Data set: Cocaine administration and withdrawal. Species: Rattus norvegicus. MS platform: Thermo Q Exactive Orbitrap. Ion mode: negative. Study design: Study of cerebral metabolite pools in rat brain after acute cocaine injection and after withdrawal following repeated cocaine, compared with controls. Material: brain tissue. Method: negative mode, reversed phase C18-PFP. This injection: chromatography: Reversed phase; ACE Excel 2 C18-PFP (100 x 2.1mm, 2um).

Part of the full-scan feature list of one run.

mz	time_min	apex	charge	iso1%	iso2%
157.0	0.62	2.3e4	1	17	-
613.5	0.62	1.3e4	-	-	-
318.1	0.62	1.2e4	-	-	-
254.1	0.62	1.1e4	-	-	-
616.7	0.62	9.6e3	-	-	-
294.0	0.62	7.4e3	-	-	-
714.7	0.62	7.2e3	-	-	-
602.1	0.62	6.7e3	-	-	-
550.2	0.62	6.6e3	-	-	-
669.8	0.62	6.5e3	-	-	-
571.9	0.62	6.3e3	-	-	-
241.1	0.62	3.4e4	-	-	-
193.0	0.62	3.3e4	-	-	-
475.9	0.62	3.2e4	-	-	-
591.9	0.62	3.1e4	1	53	-
160.1	0.62	2.9e4	-	-	-
427.0	0.62	2.6e4	-	-	-
287.0	0.62	2.5e4	-	-	-
378.0	0.62	1.8e4	-	-	-
243.0	0.62	1.6e4	-	-	-
190.0	0.62	1.5e4	-	-	-
446.7	0.62	1.5e4	-	-	-
281.2	0.62	1.4e4	-	-	-
567.9	0.62	8.5e3	-	-	-
756.7	0.62	5.6e3	-	-	-
159.0	0.63	3.3e4	-	-	-
257.1	0.63	3.3e4	-	-	-
329.0	0.63	2.9e4	-	-	-
392.0	0.63	2.8e4	-	-	-
564.9	0.63	2.6e4	1	21	-
207.0	0.63	2.2e4	-	-	-
154.1	0.63	1.9e4	-	-	-
369.2	0.63	1.7e4	-	-	-
232.1	0.63	1.4e4	-	-	-
264.2	0.63	5.6e3	-	-	-
204.0	0.64	2.6e4	-	-	-
253.1	0.64	1.9e4	-	-	-
360.3	0.64	1.0e4	-	-	-
359.1	0.64	9.4e3	-	-	-
182.1	0.64	2.7e4	-	-	-
